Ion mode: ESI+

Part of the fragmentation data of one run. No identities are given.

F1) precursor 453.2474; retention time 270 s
81.0664 17
121.1022 21
123.1178 21
156.1165 18
247.1669 21
251.2034 15
309.1712 16
451.2185 43
451.2671 100
453.2487 88

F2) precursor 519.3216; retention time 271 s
125.0939 6
245.1362 9
339.1889 6
387.2498 6
483.2892 7
499.2952 6
501.3158 16
502.3200 7
516.2942 8
517.3134 100

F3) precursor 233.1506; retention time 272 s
124.9920 9
141.1315 8
167.0470 11
181.1177 8
189.1016 9
215.1452 9
217.1565 9
219.1730 8
221.1114 11
233.1497 100

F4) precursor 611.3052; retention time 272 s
139.0766 10
155.1044 11
167.1077 11
193.1244 10
210.1404 10
245.0707 11
559.3561 11
608.3331 15
609.3250 38
611.3045 100

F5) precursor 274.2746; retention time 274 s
93.0768 10
111.0826 6
119.0860 8
153.0895 7
179.0792 8
201.0927 8
239.1923 6
257.2625 6
264.1458 8
274.2715 100

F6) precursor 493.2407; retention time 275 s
143.1085 9
161.0966 7
167.1055 12
249.1924 8
433.2549 7
477.3175 9
491.2591 18
491.2985 29
491.3510 10
493.2431 100

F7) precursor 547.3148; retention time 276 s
133.0893 48
213.1144 57
227.1244 48
359.2142 39
373.2298 62
401.2124 46
511.2901 52
529.3117 68
545.3066 100
545.3475 63

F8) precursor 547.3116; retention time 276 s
125.0954 50
213.1143 67
227.1240 100
355.2062 69
373.2201 83
387.2057 56
401.2101 47
529.3046 64
545.3006 59
545.3475 74

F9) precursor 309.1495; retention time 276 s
81.0696 13
123.0443 14
123.0789 15
145.0987 11
153.0649 15
162.0671 21
183.0837 14
229.0846 18
307.1906 14
309.1504 100

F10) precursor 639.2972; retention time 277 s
89.0579 24
133.0927 34
227.1246 39
319.2268 19
393.2209 21
619.3635 20
636.3790 38
637.3199 30
637.3820 36
639.3032 100

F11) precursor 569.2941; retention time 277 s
123.0794 6
143.1079 7
189.1106 6
381.1935 10
555.2850 6
566.3759 8
567.2784 9
567.3143 23
567.3795 6
569.2908 100

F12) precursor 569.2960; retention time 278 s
189.1099 8
206.1244 7
309.1555 7
409.1800 10
552.3260 7
553.3767 7
566.3058 8
566.3779 22
567.3204 29
569.2905 100

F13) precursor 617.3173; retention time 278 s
227.1288 69
245.9353 76
247.9319 58
269.9383 66
335.2200 57
393.9691 100
475.9958 93
477.9901 78
540.0018 97
615.3555 65

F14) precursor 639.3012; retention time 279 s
251.1192 11
251.1576 13
287.1126 14
335.2216 13
601.3175 11
636.3761 33
637.3084 20
637.3627 18
637.3926 27
639.3004 100

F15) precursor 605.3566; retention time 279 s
123.0817 41
133.0832 31
227.1295 49
335.2273 21
360.1981 20
549.3496 22
602.3539 38
603.3240 22
603.3857 100
605.3495 47

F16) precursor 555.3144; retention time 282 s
109.0713 8
185.1174 7
227.1305 8
245.1362 12
436.2457 7
521.3481 16
540.3605 9
553.2756 11
553.3334 19
555.3181 100

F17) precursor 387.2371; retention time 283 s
135.1136 12
151.0728 12
184.1695 17
185.1738 13
243.0808 16
287.0859 13
315.2299 11
385.2408 19
385.3732 14
387.2359 100

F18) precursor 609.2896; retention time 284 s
145.0990 15
221.1439 15
423.2261 16
606.3365 44
606.3866 33
607.2724 16
607.3126 33
607.3660 41
607.4212 17
609.2858 100

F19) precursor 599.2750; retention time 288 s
89.0592 49
127.1151 21
213.1073 21
227.1239 22
380.2148 21
579.3484 20
596.3519 28
597.2897 69
597.3576 88
599.2751 100

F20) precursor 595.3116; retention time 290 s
133.0854 8
179.0976 6
407.2097 7
419.2491 7
421.2335 6
557.3516 6
575.3576 9
592.3207 12
593.3264 42
595.3107 100

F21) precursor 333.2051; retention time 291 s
89.0620 12
95.0841 11
99.0082 9
171.0419 13
171.1176 13
189.1089 10
201.1615 14
317.2068 11
331.1850 20
333.2004 100

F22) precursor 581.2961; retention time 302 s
133.0848 15
235.1674 11
321.1249 10
409.1834 11
426.2415 10
437.2489 10
578.3370 47
579.3129 43
579.3574 59
581.2998 100

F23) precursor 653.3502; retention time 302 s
89.0610 13
133.0873 20
167.1037 12
177.1103 28
371.2089 12
650.3652 19
651.3381 40
651.3716 42
651.4296 14
653.3480 100

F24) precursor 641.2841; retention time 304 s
227.1282 32
245.0690 26
263.0812 29
301.0941 15
415.1624 13
453.1806 41
455.2242 13
471.1855 22
639.3372 37
641.2845 100

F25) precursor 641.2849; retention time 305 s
125.0956 20
227.0579 25
227.1244 62
245.0710 42
263.0783 22
453.1797 43
471.1850 19
638.3814 23
639.3384 49
641.2836 100

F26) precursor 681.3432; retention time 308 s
133.0876 11
184.0714 12
249.1082 8
267.1190 9
437.2141 9
493.2315 11
678.4485 11
679.3597 19
679.4552 76
681.3458 100

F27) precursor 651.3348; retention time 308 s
133.0840 29
139.0829 14
146.0948 15
149.0987 19
161.0959 13
225.1245 13
493.2909 12
649.3105 22
649.3624 48
651.3350 100

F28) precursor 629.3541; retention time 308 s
143.1046 27
227.1264 75
369.2269 38
387.2375 54
441.2496 59
469.2463 50
611.3461 100
613.3539 33
626.3289 63
627.3358 68

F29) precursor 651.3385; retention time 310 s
121.1043 19
125.0567 15
165.0915 14
177.1122 17
349.1978 15
465.1766 16
648.3829 18
649.3097 24
649.3693 100
651.3310 77

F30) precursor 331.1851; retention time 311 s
149.0310 10
171.1036 11
182.1058 8
197.1266 9
231.1087 9
237.2177 15
247.0821 8
293.2171 10
295.2258 9
331.1861 100

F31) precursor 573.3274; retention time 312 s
227.1270 97
367.2091 41
385.2215 100
397.2211 36
399.2379 33
415.2333 36
555.3121 90
556.3153 38
571.3199 38
573.3359 55

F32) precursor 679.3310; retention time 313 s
101.0582 12
111.0788 10
133.0836 10
184.0724 14
227.1294 12
437.2199 11
676.3585 12
676.4004 16
677.4151 33
679.3303 100

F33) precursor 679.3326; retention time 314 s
125.0937 15
173.0979 12
184.0806 11
227.1297 12
437.2198 11
676.3998 17
677.3184 11
677.3832 38
677.4180 25
679.3266 100

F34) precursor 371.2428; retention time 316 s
91.0546 13
93.0685 17
111.0787 13
119.0875 25
127.1077 14
203.1151 13
351.3343 13
369.2601 21
369.3228 18
371.2450 100

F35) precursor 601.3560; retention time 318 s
125.0958 34
189.1224 38
227.1296 52
347.1874 25
567.3168 27
583.3516 39
585.3514 26
598.3526 33
599.3047 35
599.3561 100

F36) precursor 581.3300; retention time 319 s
143.1049 5
227.1330 6
409.2133 7
421.2185 8
425.2621 6
454.2478 6
567.3140 6
578.3397 7
579.3529 26
581.3320 100

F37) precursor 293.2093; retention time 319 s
96.0882 6
105.0693 6
135.1155 6
137.0594 6
148.1190 6
164.1208 7
187.1125 7
200.0863 6
277.2170 7
293.2087 100

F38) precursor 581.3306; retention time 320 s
133.1005 3
143.1040 4
155.1059 4
161.0946 3
227.1255 8
393.2269 6
421.2150 5
565.3184 4
579.3490 18
581.3300 100

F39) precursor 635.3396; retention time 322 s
85.0626 8
89.0606 13
133.0879 9
183.0974 12
447.2415 11
615.3701 8
617.3575 8
632.3502 10
633.3570 18
635.3444 100

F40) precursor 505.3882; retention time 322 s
143.1062 5
225.0993 34
335.1845 5
350.3164 100
351.3197 19
471.3286 6
489.3184 7
502.3241 9
503.3318 60
505.3836 86

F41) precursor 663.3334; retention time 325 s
125.0947 5
133.0852 6
184.0745 5
227.1299 3
249.1088 10
475.2291 6
660.3344 3
660.3765 5
661.3890 11
663.3356 100

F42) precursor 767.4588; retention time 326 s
227.1283 5
309.1718 6
437.2197 6
511.3356 5
579.3429 9
749.4506 5
764.4569 10
765.4454 27
765.5204 5
767.4578 100

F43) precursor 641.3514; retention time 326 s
163.1127 15
189.1095 18
227.1263 100
397.2266 31
415.2097 20
453.2500 38
454.2463 16
623.3447 39
639.3209 24
639.3507 21

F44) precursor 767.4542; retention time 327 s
123.0431 5
133.0842 4
189.1200 5
215.1297 4
399.2478 4
455.2458 6
764.4652 6
765.4311 22
765.4921 6
767.4561 100

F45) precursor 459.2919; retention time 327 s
81.0693 10
158.1015 10
175.1173 7
179.1357 7
213.1341 8
263.2488 8
443.3084 7
457.2278 8
457.2797 12
459.2926 100

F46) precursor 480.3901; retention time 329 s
149.0991 9
199.1139 11
200.1010 27
281.2968 32
337.2740 9
350.3165 90
351.3210 13
477.3155 20
478.4049 19
480.3925 100

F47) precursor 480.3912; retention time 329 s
199.1672 9
200.1017 18
240.2712 8
281.2898 8
337.2786 9
350.3184 89
351.3231 18
405.1664 13
478.4128 28
480.3951 100

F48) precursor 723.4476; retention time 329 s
131.0865 13
177.1131 12
190.1209 12
227.1312 13
275.2037 10
397.2200 10
569.3392 12
720.4290 18
721.4131 22
723.4487 100

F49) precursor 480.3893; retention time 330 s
133.0914 6
199.1696 17
200.1051 14
240.2739 6
324.3302 6
350.3184 49
351.3210 15
477.3207 7
478.4092 13
480.3919 100

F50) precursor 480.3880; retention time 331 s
193.1184 7
199.1713 16
200.1032 26
201.1076 8
281.2939 8
321.2113 9
350.3180 70
351.3216 30
478.4196 26
480.3887 100

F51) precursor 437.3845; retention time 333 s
139.0860 3
157.0965 23
173.1103 1
189.1099 2
207.1294 2
211.1472 2
435.2735 7
435.3200 9
435.3693 8
437.3851 100

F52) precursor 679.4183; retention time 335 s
184.0730 6
198.1353 5
309.1686 5
469.2401 5
491.3143 10
659.4030 5
677.3633 17
677.4070 11
677.4662 6
679.4186 100

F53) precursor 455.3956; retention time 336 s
109.0990 8
111.0783 8
133.0854 11
157.0949 15
174.1190 11
282.2798 34
283.2785 9
327.3046 12
453.3224 10
455.3951 100

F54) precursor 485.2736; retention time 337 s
99.0886 17
109.0262 36
159.1163 18
169.0496 41
282.2821 38
419.1740 100
437.1920 32
442.1830 27
482.3958 32
483.3094 17

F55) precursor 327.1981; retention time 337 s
153.0925 22
159.0016 34
177.0228 28
185.0238 39
203.1778 23
258.1116 23
291.1885 38
292.3060 29
325.2141 23
327.1956 100

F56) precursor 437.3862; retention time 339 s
113.0688 2
131.0751 1
157.0973 22
158.1064 2
325.3214 10
435.2216 2
435.2635 4
435.3164 3
435.3712 3
437.3867 100

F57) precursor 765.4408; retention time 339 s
99.0824 13
107.0948 11
153.0880 12
227.1952 17
351.2100 22
577.3381 12
613.3673 11
763.4374 26
763.4897 28
765.4410 100

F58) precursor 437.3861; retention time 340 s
93.0707 2
139.0832 3
157.0964 22
200.1482 3
325.3255 8
326.3264 5
435.2687 3
435.3245 3
435.3711 6
437.3863 100

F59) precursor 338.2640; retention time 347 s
81.0709 12
89.0606 12
97.0998 10
105.0681 21
130.0947 20
142.0711 12
176.0683 10
306.1941 11
336.2179 19
338.2649 100

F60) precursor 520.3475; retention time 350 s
133.0885 33
135.1187 41
143.0969 38
149.1266 31
184.0710 89
227.1258 29
473.2073 30
517.3093 80
517.3669 38
518.3148 100
